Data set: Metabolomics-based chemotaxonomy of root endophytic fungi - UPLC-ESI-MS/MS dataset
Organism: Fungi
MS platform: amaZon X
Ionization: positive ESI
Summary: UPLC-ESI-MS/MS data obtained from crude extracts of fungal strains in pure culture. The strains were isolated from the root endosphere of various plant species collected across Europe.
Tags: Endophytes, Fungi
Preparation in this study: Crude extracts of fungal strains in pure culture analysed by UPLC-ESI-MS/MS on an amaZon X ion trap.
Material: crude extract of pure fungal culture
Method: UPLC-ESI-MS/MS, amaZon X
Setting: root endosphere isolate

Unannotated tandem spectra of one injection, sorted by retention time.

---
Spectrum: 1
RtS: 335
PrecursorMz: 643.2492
mass: [203.1118,209.1054,322.1181,361.0891,362.0755,411.2185,412.1470,428.2849,518.2701,599.1997,605.8640,624.1390,625.2123,626.1862]
i: [8,6,13,18,10,100,10,5,6,8,7,11,38,6]

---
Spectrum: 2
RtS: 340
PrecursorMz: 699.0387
mass: [343.0655,361.0706,362.0653]
i: [12,100,12]

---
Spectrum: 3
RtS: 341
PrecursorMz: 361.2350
mass: [164.9922,283.0576,301.0662,343.0564,344.0483]
i: [8,13,22,100,17]

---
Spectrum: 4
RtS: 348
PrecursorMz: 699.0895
mass: [301.0536,343.0531,361.0734,362.0980]
i: [35,7,100,19]

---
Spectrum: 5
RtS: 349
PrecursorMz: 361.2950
mass: [301.0326,302.0676,343.0317]
i: [100,16,15]

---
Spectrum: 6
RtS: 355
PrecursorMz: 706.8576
mass: [398.3080,399.3361,560.3671,561.3102,561.4662,562.3619]
i: [26,7,100,25,12,8]

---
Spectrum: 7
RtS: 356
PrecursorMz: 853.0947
mass: [366.2817,398.3107,399.2829,560.3762,706.3819,707.4164,708.4548]
i: [5,22,7,5,100,44,10]

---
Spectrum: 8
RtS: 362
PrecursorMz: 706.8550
mass: [380.2660,398.3321,399.3241,560.3605,561.3167,562.3353]
i: [4,32,8,100,45,8]

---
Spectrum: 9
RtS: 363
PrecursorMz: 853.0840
mass: [398.3461,399.3015,706.4363,707.4166,708.4282]
i: [22,7,100,47,12]

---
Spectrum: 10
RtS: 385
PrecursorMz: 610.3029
mass: [488.0335,532.0496,533.0430,550.0390,574.0593,575.0746,576.0673,592.0371,593.0414]
i: [6,100,27,20,47,30,4,47,19]

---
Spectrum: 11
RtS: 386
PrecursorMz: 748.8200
mass: [346.2726,398.3420,469.0625,470.1927,471.2175,560.5030,588.3073,602.2399,602.4426,603.3425,604.4005,688.4256,729.8420,731.0984]
i: [39,33,100,29,40,27,76,57,60,37,38,31,29,38]

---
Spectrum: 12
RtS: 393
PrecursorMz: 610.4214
mass: [291.0702,346.0455,458.9859,532.0392,533.0485,550.0294,551.9922,552.1948,574.0338,575.0453,591.2165,592.0225,593.0650,594.0220]
i: [37,13,23,100,32,34,15,12,40,20,51,72,33,67]

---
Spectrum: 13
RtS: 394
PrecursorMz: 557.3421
mass: [496.9607,498.0138,512.9532,524.9792,525.9679,526.9810,528.0303,529.0199,538.9709,539.9833,541.0382,541.9493,542.9659,543.9781]
i: [5,5,5,100,86,28,10,11,40,19,7,91,31,6]

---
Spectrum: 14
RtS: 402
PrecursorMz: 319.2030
mass: [286.9511,288.0007,304.9840]
i: [100,11,15]

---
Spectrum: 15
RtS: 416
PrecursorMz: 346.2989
mass: [212.1878,230.1324,242.2355,292.2713,293.3550,310.2753,311.2951,326.2872,328.2916,329.3297]
i: [4,6,6,13,5,100,22,11,72,14]

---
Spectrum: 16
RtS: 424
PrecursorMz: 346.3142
mass: [256.2628,292.2936,293.2926,310.2998,311.3181,326.2566,328.2696,329.3070]
i: [6,8,5,100,21,6,91,21]

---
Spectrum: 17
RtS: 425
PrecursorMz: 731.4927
mass: [391.0175,409.0059,644.2970,671.3246,672.2794,673.3146,674.9135,687.2343,700.0126,711.9391,712.8661,713.1934,713.4846,715.1234]
i: [11,10,10,100,21,13,9,14,9,19,10,18,10,21]

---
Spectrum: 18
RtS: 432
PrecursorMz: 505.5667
mass: [273.1544,351.1231,358.2137,359.2373,360.2143,377.2203,378.2195,460.2494,461.2546,462.2543,486.3620,488.2221,489.1979,490.2298]
i: [5,6,10,62,10,85,23,100,29,6,6,89,45,7]

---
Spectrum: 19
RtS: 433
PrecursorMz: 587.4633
mass: [508.9478,511.0336,512.0889,512.9613,527.0300,528.0359,529.0096,530.9948,541.0096,543.0717,552.9375,554.9291,569.0095,571.0178]
i: [9,16,6,7,22,25,12,100,9,8,7,12,16,20]

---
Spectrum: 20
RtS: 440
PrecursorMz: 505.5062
mass: [358.2955,359.1785,360.2082,373.1111,377.2200,378.1667,379.1982,444.2677,460.2441,461.2599,486.3835,488.2565,489.2257,490.1058]
i: [6,49,6,9,85,12,7,7,100,23,7,91,56,5]

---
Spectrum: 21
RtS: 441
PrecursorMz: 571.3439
mass: [510.9916,535.0120,536.0043,536.9866,539.0026,539.9860,541.0209,552.9969,553.9866,555.0355]
i: [6,98,31,8,41,11,8,100,38,9]

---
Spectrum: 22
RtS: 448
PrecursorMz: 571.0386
mass: [353.1976,509.2986,510.2424,511.2527,534.9814,552.9734]
i: [17,100,32,7,5,6]

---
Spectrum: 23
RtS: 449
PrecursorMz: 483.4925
mass: [214.1279,215.0485,232.1711,316.0218,372.2910,401.1469,408.0649,410.1204,453.9909,464.1521,465.1154,466.2495,467.2791,476.5605]
i: [32,26,8,5,6,5,6,4,5,7,18,100,11,5]

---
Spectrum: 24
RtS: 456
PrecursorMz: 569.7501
mass: [353.1682,354.2377,509.2830,510.2753,511.2494,534.9637,539.0090,551.1534,552.9710]
i: [13,5,100,27,6,7,7,6,18]

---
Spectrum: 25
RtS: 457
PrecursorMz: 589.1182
mass: [513.0279,514.0050,530.9916,531.9733,532.9841,544.0828,545.0427,555.9551,556.9059,558.0607,569.9653,570.2115,571.0123,571.9917]
i: [41,19,100,37,11,18,17,24,40,18,20,14,44,13]

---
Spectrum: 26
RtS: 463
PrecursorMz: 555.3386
mass: [523.0114,523.9834,524.9797]
i: [100,34,11]

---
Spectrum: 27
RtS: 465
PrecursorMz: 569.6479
mass: [284.9965,353.0831,509.2491,510.2693,511.0466,526.9402,533.1127,534.9453,539.0388,542.9818,551.2469,553.0381,554.0562,555.9656]
i: [10,15,100,26,15,13,13,22,29,10,12,26,18,31]

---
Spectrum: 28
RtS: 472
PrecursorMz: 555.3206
mass: [456.1496,496.9713,497.9486,511.0039,523.0320,523.9625,525.0259,526.0264,526.9683,527.9036,539.0436]
i: [5,34,8,5,100,31,16,5,9,5,19]

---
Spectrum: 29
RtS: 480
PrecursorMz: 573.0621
mass: [511.9579,526.2422,528.3175,540.0410,540.9928,541.9523,543.0134,553.1078,553.9774,554.2306,555.0825,555.9789,556.3362,556.9641]
i: [8,8,7,10,100,27,14,8,9,12,20,16,8,28]

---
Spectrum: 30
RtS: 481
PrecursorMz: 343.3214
mass: [109.1186,179.1215,204.0218,240.1891,241.2142,284.2412,306.3404,307.3038,308.2063,308.3386,324.2116,326.2366]
i: [5,6,5,100,9,5,5,4,21,5,8,70]

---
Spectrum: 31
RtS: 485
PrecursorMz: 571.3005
mass: [511.0576,512.0661,539.0046,540.0328,540.9810,556.0046,556.9479,557.9791]
i: [33,13,19,8,8,100,31,8]

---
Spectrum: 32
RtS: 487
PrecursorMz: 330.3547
mass: [294.3312,312.2709,313.2903]
i: [11,100,22]

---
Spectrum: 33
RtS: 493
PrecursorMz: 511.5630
mass: [214.0859,215.0702,232.1238,400.2383,493.3354,494.2685,495.2382]
i: [53,9,9,9,7,100,29]

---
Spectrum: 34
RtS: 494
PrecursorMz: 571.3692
mass: [511.0263,511.9571,513.0406,538.9918,539.9828,540.9917,555.9928,557.0062,557.9633]
i: [27,10,4,15,9,10,100,37,6]

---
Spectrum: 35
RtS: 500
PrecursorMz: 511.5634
mass: [214.0826,215.1174,232.0756,400.2522,494.2694,495.2474]
i: [62,11,10,12,100,23]

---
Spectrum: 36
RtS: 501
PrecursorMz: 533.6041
mass: [386.2113,387.2171,388.2543,405.2728,406.2480,472.2923,488.2954,489.2840,490.3058,516.2279,517.2419]
i: [14,40,5,78,18,5,100,24,7,70,24]

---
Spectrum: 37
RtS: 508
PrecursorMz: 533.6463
mass: [301.1953,354.3160,387.2473,388.2777,405.2665,406.2356,430.2354,475.0081,488.2932,489.3016,500.3394,514.2168,516.2369,517.2084]
i: [7,6,60,15,61,12,7,7,100,41,12,8,90,26]

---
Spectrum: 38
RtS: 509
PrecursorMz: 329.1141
mass: [294.3173,310.2932,311.3008,312.2949]
i: [38,56,13,100]

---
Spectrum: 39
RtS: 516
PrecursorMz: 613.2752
mass: [354.2021,381.1385,390.0767,466.2917,467.3060,468.2138,485.2662,486.2791,552.2397,568.2748,569.2329,595.2344,596.2874,597.2830]
i: [15,10,10,16,49,11,56,27,13,100,33,11,77,17]

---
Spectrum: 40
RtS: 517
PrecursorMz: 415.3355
mass: [119.1032,120.0984,127.0793,133.1032,247.0049,259.0220,277.0624,279.0755,295.0536,397.1486]
i: [100,9,8,16,7,4,15,6,31,16]

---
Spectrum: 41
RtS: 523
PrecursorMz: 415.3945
mass: [119.0963,120.0571,127.0470,133.0585,144.9996,151.0195,199.0424,247.0434,258.9757,277.0679,295.0578,396.2736,397.1786,398.2430]
i: [100,9,5,11,5,5,4,4,4,11,33,4,16,9]

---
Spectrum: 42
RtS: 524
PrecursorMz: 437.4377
mass: [259.0154,303.1072,304.0311,339.9594,354.9283,363.1699,365.1163,376.3346,407.1494,418.3165,418.9830,419.2817,420.2095,433.8344]
i: [9,100,13,11,24,13,14,10,18,88,17,45,31,9]

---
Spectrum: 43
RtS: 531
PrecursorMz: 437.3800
mass: [303.1030,418.3275,419.2091,420.2358]
i: [5,11,100,32]

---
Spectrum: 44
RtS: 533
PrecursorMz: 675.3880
mass: [232.1035,442.2352,444.3556,487.9124,506.1712,507.1802,517.2002,518.1897,629.4220,630.3254,655.3060,656.4086,657.3294,658.2563]
i: [16,20,17,26,17,17,31,16,15,16,85,100,55,51]

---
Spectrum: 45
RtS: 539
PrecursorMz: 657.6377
mass: [232.0756,283.1554,357.2618,398.3235,426.2868,451.1290,493.2757,511.2936,512.2908,531.2219,622.2678,639.3477,640.2775,641.3662]
i: [35,21,17,28,48,18,18,60,22,22,20,62,100,40]

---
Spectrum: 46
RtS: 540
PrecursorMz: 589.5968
mass: [325.1262,330.2704,357.2379,421.1940,442.3346,443.2871,444.3190,461.2972,462.3137,544.2844,545.2946,571.3125,572.2560,573.2714]
i: [11,12,12,14,21,52,13,83,26,100,36,9,93,29]

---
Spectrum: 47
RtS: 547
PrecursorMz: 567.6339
mass: [214.0907,232.0714,290.1926,318.2212,319.1906,336.3169,421.2700,438.2299,532.2419,549.2877,550.2566,551.2280,552.2397]
i: [22,24,7,100,21,5,6,4,10,11,65,23,5]

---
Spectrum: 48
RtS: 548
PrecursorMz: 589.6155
mass: [280.0766,325.0925,330.1790,375.2892,421.1552,442.2579,443.2874,461.2650,462.2963,544.3141,545.2666,571.2054,572.2506,573.3522]
i: [10,11,11,11,9,17,39,70,23,100,35,8,83,19]

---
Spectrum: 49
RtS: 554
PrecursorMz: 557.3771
mass: [513.0458,525.0448,526.0598,527.0637,539.0242,540.0004,541.0281]
i: [7,50,42,13,100,46,8]

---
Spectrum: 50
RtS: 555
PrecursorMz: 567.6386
mass: [214.0523,215.0725,232.0592,318.2395,319.2354,336.1864,421.3065,456.3019,533.2397,549.2694,550.2800,551.2887,551.8853,552.9296]
i: [24,10,14,100,16,9,7,5,6,25,58,29,8,11]

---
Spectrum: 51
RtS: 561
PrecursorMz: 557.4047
mass: [287.0247,513.0273,525.0450,526.0450,527.0204,539.0325,539.9850,541.0112]
i: [4,4,38,38,9,100,32,8]

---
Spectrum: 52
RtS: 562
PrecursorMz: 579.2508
mass: [295.0115,531.0233,546.9799,547.9821,548.9722,549.9828,560.2272,561.0098]
i: [4,17,5,100,55,9,5,9]

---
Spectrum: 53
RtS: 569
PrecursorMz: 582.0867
mass: [201.1305,229.0686,246.2001,247.0882,248.0469,290.2549,318.2178,319.2252,336.2691,421.3111,439.2955,549.0497,564.2888,565.3075]
i: [10,8,7,64,9,8,100,19,11,35,45,8,41,18]

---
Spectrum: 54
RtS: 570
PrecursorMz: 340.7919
mass: [155.1197,156.1472,186.2045,187.2314,200.2054,308.8694,323.1268]
i: [100,12,79,9,6,4,6]

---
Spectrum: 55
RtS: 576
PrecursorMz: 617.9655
mass: [214.1391,232.0883,261.2303,317.1852,335.2275,360.1766,386.2563,388.2266,471.2722,473.2951,599.3058,600.3153,601.2285,602.2707]
i: [21,54,56,23,17,16,22,43,20,20,45,100,88,69]

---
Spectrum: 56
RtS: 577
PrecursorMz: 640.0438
mass: [382.2619,493.2199,494.3341,495.2909,511.2981,513.2719,514.3184,594.3448,596.3149,597.3827,621.2532,622.2897,623.2760,624.2962]
i: [25,20,23,55,44,95,23,37,100,43,35,62,26,62]

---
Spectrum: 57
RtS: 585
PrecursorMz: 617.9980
mass: [232.0816,261.1704,275.1680,317.1752,335.2061,386.2349,471.2374,489.2986,573.3539,598.3892,599.2042,600.2865,601.1813,602.1364]
i: [26,24,12,13,12,21,15,15,13,15,39,100,37,14]

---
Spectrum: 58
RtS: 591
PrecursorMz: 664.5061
mass: [245.1080,263.0826,275.2825,349.2870,549.2673,551.2900,606.2576,607.3248,620.2887,644.3402,645.3169,646.2612,647.2672,648.2488]
i: [7,6,6,10,7,12,15,12,7,17,14,100,34,8]

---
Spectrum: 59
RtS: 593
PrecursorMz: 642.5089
mass: [196.0656,308.0734,364.1118,435.1972,485.1322,499.2573,513.3404,542.2865,596.3293,597.3107,623.2518,624.3102,625.3246,626.3090]
i: [20,11,14,11,13,14,20,16,19,11,38,100,18,13]

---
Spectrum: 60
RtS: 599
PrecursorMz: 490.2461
mass: [256.0883,316.1691,436.2752,437.2888,454.2837,455.2641,472.2964,473.2543]
i: [5,5,18,7,93,29,100,36]

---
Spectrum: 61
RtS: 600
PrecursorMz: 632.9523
mass: [215.0740,232.1315,247.1069,261.2346,275.2751,332.2716,402.2090,588.1384,596.2625,613.3179,614.2227,614.3221,615.2716,616.2783]
i: [19,36,26,44,46,18,36,18,25,30,100,18,32,47]

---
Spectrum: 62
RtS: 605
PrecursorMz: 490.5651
mass: [274.1335,292.0488,436.2486,437.2630,454.2717,455.2817,456.3201,472.2661,473.2788]
i: [4,4,15,5,75,29,5,100,34]

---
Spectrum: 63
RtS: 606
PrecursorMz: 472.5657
mass: [316.1432,454.2940,455.2484,456.3130]
i: [12,100,32,4]

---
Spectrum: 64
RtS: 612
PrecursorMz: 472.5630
mass: [274.1458,316.1121,454.2798,455.3020,456.3001]
i: [4,13,100,31,5]

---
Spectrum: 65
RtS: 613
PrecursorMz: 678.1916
mass: [232.1104,507.2299,508.2278,565.2715,620.2863,621.2894,622.3151,640.2918,641.3109,658.3777,659.3546,660.3087,661.2816,662.3023]
i: [6,8,5,9,70,22,5,8,9,100,53,75,34,5]

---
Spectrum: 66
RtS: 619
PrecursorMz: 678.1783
mass: [232.0677,533.4074,534.2963,551.3499,552.3088,620.2643,634.3173,635.3055,658.3274,659.3482,660.3447,661.3276,662.3217,663.2609]
i: [14,24,10,54,18,11,81,28,100,63,73,17,46,13]

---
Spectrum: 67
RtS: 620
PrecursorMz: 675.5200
mass: [232.0430,375.3172,405.2014,423.2094,453.1726,511.2531,639.3887,640.3488,656.3214,657.3373,658.3238,659.4156]
i: [9,7,11,4,4,4,7,6,9,100,49,7]

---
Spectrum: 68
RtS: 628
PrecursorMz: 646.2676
mass: [214.0957,232.1015,289.2644,345.2252,363.2959,377.1612,414.2535,499.2803,610.2117,611.2574,627.3448,628.2912,629.2725,644.2261]
i: [10,35,33,12,16,10,24,30,12,11,81,100,44,23]

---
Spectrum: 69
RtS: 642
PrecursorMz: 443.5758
mass: [167.0430,168.0732,424.3250,425.2845,426.2787]
i: [63,9,6,100,20]

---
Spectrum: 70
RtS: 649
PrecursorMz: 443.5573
mass: [167.0740,168.0621,195.0388,296.3470,423.3752,424.4211,425.3042,426.2499]
i: [56,7,4,5,24,35,100,30]

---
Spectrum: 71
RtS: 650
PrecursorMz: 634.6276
mass: [232.1207,308.1172,336.1465,384.3035,385.2629,402.3271,421.2083,449.2187,521.2770,522.2648,549.2812,615.3734,617.3056,618.2842]
i: [16,31,50,46,18,14,28,15,95,21,26,14,100,19]

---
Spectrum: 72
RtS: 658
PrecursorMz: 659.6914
mass: [232.1164,283.1387,303.2906,304.3042,359.2755,377.2783,400.2832,410.3249,428.3042,495.3258,513.3254,641.3925,642.3448,643.3140]
i: [29,12,40,8,22,21,9,8,30,14,21,41,100,36]

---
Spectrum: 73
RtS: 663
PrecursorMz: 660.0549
mass: [214.0240,232.1380,303.2586,304.2360,359.2597,402.2382,430.2447,513.2949,514.3369,641.2073,641.4155,642.3684,643.2712,644.3663]
i: [20,47,56,15,32,13,17,19,12,18,28,100,27,31]

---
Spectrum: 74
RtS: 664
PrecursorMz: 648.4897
mass: [218.0718,303.2845,308.0861,322.1711,336.1028,412.3019,430.2804,435.2157,463.2078,521.2314,535.2343,536.3019,549.2786,559.2991]
i: [33,39,18,31,46,17,32,44,58,17,100,25,30,26]

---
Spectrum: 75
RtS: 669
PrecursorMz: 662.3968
mass: [218.0589,336.1246,337.1312,354.1490,449.2189,450.1697,549.2410,550.2568,551.2257]
i: [18,100,16,9,30,5,81,25,5]

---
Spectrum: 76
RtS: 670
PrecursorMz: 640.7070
mass: [186.1097,196.1461,197.0762,214.1051,314.1682,427.2228,527.2538,528.2360,612.3131]
i: [5,100,9,43,5,19,34,12,13]

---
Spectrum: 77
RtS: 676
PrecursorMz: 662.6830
mass: [218.1231,336.1276,337.0745,354.1567,449.2178,450.2165,549.2394,550.2144]
i: [10,82,17,13,30,7,100,18]

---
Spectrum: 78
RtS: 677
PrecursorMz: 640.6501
mass: [196.1061,197.1504,214.1154,427.2270,428.2662,527.2820,528.2812,612.2593,613.3246]
i: [100,8,41,26,5,31,11,9,6]

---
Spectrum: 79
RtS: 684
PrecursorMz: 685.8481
mass: [196.1170,214.0995,527.2891,640.2759,641.2844,642.3540]
i: [14,5,5,100,26,5]

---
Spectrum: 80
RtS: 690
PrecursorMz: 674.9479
mass: [229.0479,247.0885,303.2405,304.2581,359.2381,377.2625,428.2959,495.3245,513.3366,514.3666,520.3007,656.3583,657.3121,658.3734]
i: [16,72,38,17,14,17,30,17,45,19,19,100,20,23]

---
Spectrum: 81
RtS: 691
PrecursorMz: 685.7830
mass: [196.1039,214.0884,527.2979,640.3323,641.3069,642.3285]
i: [15,5,4,100,32,7]

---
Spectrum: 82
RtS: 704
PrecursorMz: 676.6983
mass: [218.1174,232.0824,336.1457,337.1794,350.1898,351.1530,354.1556,449.2128,463.2612,464.2190,549.2621,550.2548,563.2337,564.2809]
i: [18,7,88,20,37,6,11,10,33,8,56,14,100,25]

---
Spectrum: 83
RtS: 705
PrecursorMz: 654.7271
mass: [186.0716,196.0812,197.0518,210.1268,211.1861,214.1008,215.1763,228.1349,427.2426,441.3188,527.2330,528.3016,541.2576,626.3241]
i: [5,83,7,100,13,46,6,32,11,24,24,7,40,17]

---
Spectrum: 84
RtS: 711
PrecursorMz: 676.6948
mass: [218.1009,232.0962,336.1564,337.1470,350.1814,351.2334,354.1185,368.2417,449.2316,463.2507,549.2654,550.2507,563.2389,564.2637]
i: [12,7,87,17,51,10,7,6,11,35,47,8,100,26]

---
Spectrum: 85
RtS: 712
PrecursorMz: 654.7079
mass: [186.1820,196.1036,197.2050,210.1326,211.1201,214.1378,215.1234,228.1190,427.2623,441.2804,527.2568,541.3040,542.2620,626.3562]
i: [8,94,8,100,10,54,9,31,17,33,26,36,13,22]

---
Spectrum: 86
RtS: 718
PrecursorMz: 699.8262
mass: [196.0900,210.1455,654.3423,655.3055,656.3041]
i: [4,10,100,34,5]

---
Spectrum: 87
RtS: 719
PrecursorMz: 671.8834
mass: [654.3652,655.2996]
i: [100,42]

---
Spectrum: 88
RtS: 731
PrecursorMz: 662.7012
mass: [218.1363,336.1480,337.1380,354.1172,449.2141,450.2815,549.2353,550.2269,551.3115]
i: [14,79,13,11,28,5,100,17,6]

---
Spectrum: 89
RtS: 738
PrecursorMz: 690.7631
mass: [218.1434,232.0913,336.1678,337.1385,350.1741,351.1631,368.1766,463.2239,464.2494,477.2261,563.2780,564.2958,577.2785,578.2722]
i: [8,17,44,10,100,19,7,25,6,14,93,22,60,14]

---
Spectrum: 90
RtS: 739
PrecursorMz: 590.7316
mass: [249.2165,266.2307,282.1817,294.2200,296.3007,297.3255,312.2641,338.2255,350.2902,351.3914,479.4059,480.4544,481.5299,572.5166]
i: [4,4,4,6,15,4,8,6,5,6,100,32,4,12]

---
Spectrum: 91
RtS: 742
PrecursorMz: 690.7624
mass: [218.1494,232.0823,336.1442,337.2153,350.1438,351.1512,368.1435,463.2734,464.1675,477.2145,563.2363,564.2592,577.2670,578.2466]
i: [6,14,47,10,100,18,7,29,5,14,73,18,54,15]
